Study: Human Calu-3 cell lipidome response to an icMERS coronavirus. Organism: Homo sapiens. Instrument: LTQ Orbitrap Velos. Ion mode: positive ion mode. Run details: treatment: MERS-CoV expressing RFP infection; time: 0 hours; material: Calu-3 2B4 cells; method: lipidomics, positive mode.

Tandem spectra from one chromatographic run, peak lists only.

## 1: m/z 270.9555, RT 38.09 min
mass: 128.9523 113.8406
int: 1.000 0.457

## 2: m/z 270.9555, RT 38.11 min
mass: 253.1411 229.0759 235.1744 254.2303 212.1371 210.9092 183.0758 139.1668 251.8759 225.2313
int: 1.000 0.288 0.212 0.191 0.175 0.157 0.137 0.128 0.127 0.124

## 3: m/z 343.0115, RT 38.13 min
mass: 326.9336 325.2731 326.0034 324.3305 328.0494 296.3246 243.1704 297.3296 283.1383 86.0881
int: 1.000 0.344 0.314 0.262 0.151 0.141 0.100 0.061 0.049 0.049

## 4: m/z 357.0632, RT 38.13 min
mass: 357.0667 268.9954 287.0062 286.0092 267.9984 266.9985 285.0090 341.0359 340.0378 270.9748
int: 1.000 0.190 0.190 0.120 0.110 0.084 0.079 0.015 0.011 0.008

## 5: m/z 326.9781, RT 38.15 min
mass: 164.9204 310.9611 311.9592
int: 1.000 0.876 0.668

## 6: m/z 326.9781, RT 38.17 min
mass: 250.9447 309.2546 267.0512 174.9329 308.2011 133.0071 284.2513 291.2112 310.2154 245.0257
int: 1.000 0.414 0.255 0.121 0.115 0.104 0.083 0.065 0.061 0.059

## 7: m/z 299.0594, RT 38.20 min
mass: 288.2992 159.9010 184.8832
int: 1.000 0.932 0.873

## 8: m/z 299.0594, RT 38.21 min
mass: 283.0827 281.1987 239.1638 282.2372 243.1948 199.0391 263.2348 241.1986 85.1214 264.2710
int: 1.000 0.640 0.229 0.163 0.119 0.117 0.113 0.101 0.081 0.074

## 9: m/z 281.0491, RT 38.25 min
mass: 263.1645 264.1792 245.2643 246.2194 221.2133 235.1996 262.0930 239.0694 207.1371 264.9839
int: 1.000 0.347 0.299 0.144 0.115 0.054 0.053 0.046 0.045 0.040

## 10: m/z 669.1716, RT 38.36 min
mass: 651.6646 650.7228 652.6761 583.8981 625.1071 356.3478 295.3106 611.5945 571.4849 595.5540
int: 1.000 0.561 0.520 0.447 0.404 0.364 0.346 0.339 0.281 0.238

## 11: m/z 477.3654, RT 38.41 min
mass: 459.3868 460.3129 392.9269 419.3639 389.2303 421.3105 415.4767 392.2057 417.3911 435.2775
int: 1.000 0.477 0.140 0.115 0.093 0.090 0.083 0.079 0.076 0.073

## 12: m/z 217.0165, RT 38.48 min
mass: 157.0775 199.0837 155.1513 173.1370 175.0930 158.0453 189.0888 175.9186 129.0812 200.2341
int: 1.000 0.744 0.619 0.555 0.134 0.120 0.105 0.103 0.082 0.079

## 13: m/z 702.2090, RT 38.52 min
mass: 355.0685 341.0172 281.0495 223.0630 359.0266 285.0089 266.9962 299.0609 371.1012 184.0738
int: 1.000 0.470 0.315 0.250 0.233 0.211 0.200 0.126 0.108 0.078

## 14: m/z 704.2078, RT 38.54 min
mass: 669.1085 447.1308 431.1219 373.0662 445.0786 371.0433 446.0876 429.1349 668.1869 357.0391
int: 1.000 0.875 0.640 0.455 0.352 0.312 0.303 0.259 0.242 0.184

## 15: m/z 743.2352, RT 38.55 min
mass: 699.5586 725.6542 683.5738 700.6291 684.4978 658.1384 682.8916 724.8043 602.5807 184.0660
int: 1.000 0.945 0.755 0.512 0.312 0.310 0.293 0.256 0.224 0.223

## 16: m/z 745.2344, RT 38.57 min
mass: 184.0817 727.5461 685.4648 604.5566 701.2479 714.9899 687.6425 647.5438 463.4041 728.5184
int: 1.000 0.448 0.246 0.210 0.173 0.151 0.147 0.138 0.135 0.130

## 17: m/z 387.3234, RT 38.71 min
mass: 201.0783 369.3609 173.0327 202.0125 219.0998 327.1748 370.2662 149.0631 255.1416 313.2629
int: 1.000 0.242 0.102 0.071 0.070 0.039 0.036 0.032 0.027 0.023

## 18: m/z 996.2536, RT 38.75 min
mass: 622.2498 640.3288 340.0890 856.6620 911.7236 987.4494 979.2362 936.5770 978.5693 605.3881
int: 1.000 0.222 0.168 0.102 0.092 0.070 0.059 0.052 0.051 0.040

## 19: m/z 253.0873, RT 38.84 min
mass: 235.1112 210.9823 195.0233 193.0217 59.0287 236.2394 196.2149 217.1861 207.1426 169.0021
int: 1.000 0.973 0.536 0.443 0.328 0.298 0.236 0.188 0.124 0.124

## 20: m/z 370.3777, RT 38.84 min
mass: 195.0354 116.9674 329.0056 310.9948 268.9485 300.3242 352.3559 353.0410 128.9529 106.0857
int: 1.000 0.119 0.091 0.087 0.071 0.063 0.053 0.051 0.040 0.026

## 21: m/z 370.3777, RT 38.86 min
mass: 329.0497 352.3849 355.1465 353.2700 195.0072 314.3670 295.0554 282.3307 296.3200 362.1519
int: 1.000 0.984 0.457 0.426 0.279 0.195 0.155 0.123 0.120 0.109

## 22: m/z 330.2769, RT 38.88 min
mass: 312.1714 270.3314 313.2109 253.0023 254.0121 244.8240 254.9890 272.0605 295.1329 209.0302
int: 1.000 0.766 0.554 0.394 0.225 0.198 0.191 0.164 0.137 0.120

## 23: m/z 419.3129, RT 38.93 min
mass: 275.0299 127.0040 293.1104 85.0194 148.9081 261.0251 289.0071 71.0609 141.0128 113.0209
int: 1.000 0.859 0.480 0.258 0.127 0.099 0.098 0.096 0.061 0.057

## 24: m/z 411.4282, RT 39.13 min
mass: 217.0170 128.9528 109.1006 393.3138 164.9195 320.0619 305.7479 95.0842 313.0181 92.9406
int: 1.000 0.318 0.138 0.113 0.078 0.069 0.065 0.065 0.061 0.059

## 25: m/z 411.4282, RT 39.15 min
mass: 393.3181 216.8860 394.3530 351.2820 369.2943 100.1104 326.9230 383.4413 352.2033 365.3221
int: 1.000 0.816 0.351 0.198 0.176 0.173 0.157 0.151 0.131 0.116

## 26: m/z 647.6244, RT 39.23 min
mass: 335.2292 336.2392 334.2917 629.5787 183.9729 587.3942 562.9941 630.4707 617.2866 591.2714
int: 1.000 0.711 0.483 0.402 0.240 0.203 0.180 0.133 0.105 0.072

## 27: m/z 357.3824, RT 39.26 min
mass: 357.3802 339.3440 268.9954 287.0062 128.9531 266.9956 285.0100 218.9141 100.1114 253.0811
int: 1.000 0.860 0.605 0.566 0.227 0.154 0.122 0.089 0.089 0.088

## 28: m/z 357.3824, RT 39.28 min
mass: 339.3566 269.0179 340.3810 268.0640 270.0586 273.0727 286.9886 272.1538 321.1995 329.1484
int: 1.000 0.492 0.358 0.126 0.118 0.108 0.105 0.102 0.092 0.081

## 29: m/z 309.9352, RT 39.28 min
mass: 109.1007 212.2009 97.1000 293.2792 275.2719 184.1680 240.2342 111.1158 175.2155 255.0705
int: 1.000 0.973 0.730 0.697 0.684 0.569 0.551 0.516 0.501 0.490

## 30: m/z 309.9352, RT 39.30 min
mass: 293.2737 292.2582 291.2743 212.1920 275.3196 226.2081 240.2962 250.1545 193.1870 181.2159
int: 1.000 0.998 0.616 0.405 0.387 0.316 0.312 0.223 0.172 0.158

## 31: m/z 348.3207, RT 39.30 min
mass: 348.3228 206.9762 128.9533 165.8247 148.8703 318.8186 170.2211 154.9459 160.0421
int: 1.000 0.068 0.064 0.032 0.028 0.026 0.026 0.025 0.024

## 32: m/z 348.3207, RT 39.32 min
mass: 330.3198 289.1563 331.4030 340.1938 274.0650 137.1288 285.2015 206.1780 334.9018 266.8837
int: 1.000 0.243 0.236 0.216 0.164 0.155 0.151 0.150 0.146 0.143

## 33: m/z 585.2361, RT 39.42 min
mass: 568.1188 211.1189 339.9795 566.6918 472.5396
int: 1.000 0.285 0.196 0.056 0.028

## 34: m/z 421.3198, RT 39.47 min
mass: 403.3403 277.1254 276.1597 127.1324 127.9969 295.1636 404.3668 85.0178 275.1440 294.2678
int: 1.000 0.671 0.480 0.340 0.309 0.278 0.254 0.236 0.235 0.141

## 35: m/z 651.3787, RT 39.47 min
mass: 539.2532 595.3150 651.3773 483.1920 184.0729 511.2257
int: 1.000 0.512 0.104 0.101 0.044 0.020

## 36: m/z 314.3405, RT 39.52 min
mass: 296.3266
int: 1.000

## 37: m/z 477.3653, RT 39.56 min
mass: 459.4036 460.3124 417.2807 461.3469 418.4612 441.3701 415.2561 442.3679 434.1355 432.3299
int: 1.000 0.428 0.209 0.098 0.088 0.082 0.077 0.077 0.069 0.058

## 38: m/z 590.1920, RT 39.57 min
mass: 590.1942 133.0859 291.2330 177.1133 130.8906 348.9462 541.0381 128.9534 487.3430 282.3037
int: 1.000 0.091 0.075 0.067 0.064 0.063 0.063 0.062 0.062 0.061

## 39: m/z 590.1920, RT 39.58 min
mass: 573.4332 572.5195 571.4924 530.6229 517.6073 505.0579 502.4112 532.4282 427.3954 529.4412
int: 1.000 0.451 0.233 0.136 0.097 0.086 0.083 0.082 0.071 0.053

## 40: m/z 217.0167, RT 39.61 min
mass: 156.9994 199.0167 172.9865 154.9818 115.0534 174.9508 129.0965 157.9610 111.1148 147.1219
int: 1.000 0.732 0.513 0.434 0.102 0.097 0.077 0.073 0.055 0.055

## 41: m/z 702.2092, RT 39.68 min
mass: 445.1332 667.1381 429.0945 371.0576 355.0552 684.6721 223.0742 297.0216 683.7603 685.5621
int: 1.000 0.794 0.506 0.498 0.310 0.300 0.252 0.205 0.155 0.129

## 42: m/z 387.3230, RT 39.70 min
mass: 201.0847 173.0333 219.1206 369.3334 331.2731 201.9571
int: 1.000 0.117 0.085 0.074 0.046 0.033

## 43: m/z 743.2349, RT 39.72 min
mass: 459.2560 431.2292 433.2370 405.2810 725.5112 683.5475 684.5988 285.2042 339.2833 658.1191
int: 1.000 0.540 0.531 0.446 0.279 0.175 0.121 0.062 0.054 0.053

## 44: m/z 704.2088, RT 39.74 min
mass: 184.0069 669.1384 686.5988 447.1748 431.1436 685.6099 373.1724 223.0460 445.2346 446.1665
int: 1.000 0.797 0.676 0.582 0.491 0.345 0.327 0.268 0.232 0.207

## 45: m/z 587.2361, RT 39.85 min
mass: 341.9965 140.1430 211.2045 528.3587 95.0847 364.0497 109.1007 111.1155 475.1081 178.9883
int: 1.000 0.894 0.838 0.507 0.442 0.415 0.390 0.385 0.367 0.354

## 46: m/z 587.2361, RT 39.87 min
mass: 570.0580 211.1192 568.7805 474.5627 342.0788 527.3921 475.5292 529.4412 502.9969 340.0679
int: 1.000 0.171 0.143 0.127 0.088 0.074 0.057 0.056 0.052 0.044

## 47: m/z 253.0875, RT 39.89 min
mass: 235.1638 210.9756 193.0078 194.9697 196.1772 59.0811 217.1803 151.0237 207.1594 138.1245
int: 1.000 0.534 0.522 0.443 0.176 0.172 0.147 0.122 0.086 0.076

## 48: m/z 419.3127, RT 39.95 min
mass: 275.0832 127.0273 293.1271 85.0613 148.9430 71.0769 261.0511 289.0880 401.4436 141.0572
int: 1.000 0.611 0.396 0.195 0.174 0.077 0.042 0.040 0.026 0.025

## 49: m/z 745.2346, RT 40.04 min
mass: 183.9724 727.8209 460.3550 685.7515 604.3591 647.6708 185.0674 727.0746 432.2461 710.1024
int: 1.000 0.474 0.319 0.312 0.253 0.218 0.159 0.154 0.154 0.145

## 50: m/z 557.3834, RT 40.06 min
mass: 539.4312 540.5106 497.3909 473.1153 499.5127 548.6318 498.6725 521.4285 501.4180 427.5019
int: 1.000 0.350 0.300 0.264 0.186 0.175 0.165 0.137 0.101 0.092

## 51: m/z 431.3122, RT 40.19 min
mass: 98.9835 208.9525 343.0141 149.0226 361.0238 311.2929 125.1319 210.9491 128.9533 375.2027
int: 1.000 0.420 0.402 0.401 0.212 0.198 0.194 0.187 0.115 0.111

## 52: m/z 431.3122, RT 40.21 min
mass: 413.3824 321.0221 343.1330 125.0047 307.2953 141.1479 289.0204 318.9517 375.2997 373.2684
int: 1.000 0.939 0.842 0.751 0.745 0.502 0.439 0.389 0.335 0.282

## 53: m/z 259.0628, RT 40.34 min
mass: 241.1876 199.0545 242.1948 217.0742 159.0574 163.0731 216.0602 215.0865 213.0474 127.1094
int: 1.000 0.494 0.266 0.208 0.160 0.159 0.141 0.130 0.123 0.108

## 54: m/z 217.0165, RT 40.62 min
mass: 157.0108 199.0127 173.0040 155.0656 175.9807 200.0254 120.9739 189.1745 175.0277 111.0184
int: 1.000 0.787 0.744 0.543 0.173 0.075 0.062 0.062 0.060 0.059

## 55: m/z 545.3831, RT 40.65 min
mass: 527.3603 487.2301 463.3044 528.3874 469.3780 536.0223 485.2984 501.2753 509.2370 499.4326
int: 1.000 0.345 0.223 0.191 0.155 0.144 0.138 0.117 0.116 0.112

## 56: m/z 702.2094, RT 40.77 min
mass: 445.1181 183.9866 667.2394 429.0571 684.7509 371.0648 364.3343 355.1667 666.4682 683.6909
int: 1.000 0.546 0.545 0.421 0.406 0.322 0.294 0.264 0.233 0.169

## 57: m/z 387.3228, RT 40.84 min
mass: 201.0932 369.3112 173.0508 219.1307 243.1491 202.1576 370.3636 217.1058
int: 1.000 0.135 0.112 0.079 0.074 0.057 0.023 0.022

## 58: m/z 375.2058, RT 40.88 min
mass: 319.1942 357.4376 320.2106 263.1020 358.4102 315.1978 259.3177 293.1949 123.0620
int: 1.000 0.146 0.070 0.037 0.033 0.027 0.027 0.024 0.022

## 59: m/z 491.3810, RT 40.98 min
mass: 473.3979 403.1116 433.4423 431.3403 474.4478 401.0680 447.2778 406.1241 406.9722 455.3841
int: 1.000 0.466 0.358 0.178 0.130 0.091 0.077 0.073 0.072 0.072

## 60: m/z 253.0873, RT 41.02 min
mass: 235.2290 195.0539 211.0201 192.9995 59.0400 196.1972 217.1530 207.2322 175.0853 138.0751
int: 1.000 0.716 0.702 0.523 0.369 0.332 0.237 0.098 0.088 0.086
